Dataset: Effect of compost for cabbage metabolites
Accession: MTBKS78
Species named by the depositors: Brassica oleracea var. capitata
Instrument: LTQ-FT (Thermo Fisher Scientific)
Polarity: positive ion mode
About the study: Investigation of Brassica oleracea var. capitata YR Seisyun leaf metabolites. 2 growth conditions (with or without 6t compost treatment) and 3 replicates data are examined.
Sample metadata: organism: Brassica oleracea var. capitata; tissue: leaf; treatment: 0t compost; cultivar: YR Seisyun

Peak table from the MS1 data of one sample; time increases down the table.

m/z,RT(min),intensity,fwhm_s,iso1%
812.422,56.57,1.9e4,19,-
269.948,56.57,1.2e4,28,-
539.626,56.57,1.1e4,9,-
236.182,56.57,1.0e4,16,-
310.995,56.57,9.9e3,9,-
359.744,56.57,9.5e3,16,-
818.397,56.57,9.2e3,23,-
1080.221,56.57,8.2e3,17,222
610.240,56.57,8.0e3,21,-
540.948,56.60,4.3e4,17,-
810.339,56.60,3.8e4,14,82
235.183,56.60,3.4e4,7,-
380.032,56.60,2.8e4,21,17
154.001,56.60,2.2e4,16,-
811.441,56.60,2.1e4,17,-
819.418,56.60,2.0e4,19,-
551.353,56.60,1.7e4,17,-
304.646,56.60,1.6e4,21,-
609.219,56.60,9.8e3,12,-
1217.521,56.60,8.8e3,16,-
1361.716,56.60,8.3e3,12,-
1081.223,56.60,7.9e3,16,-
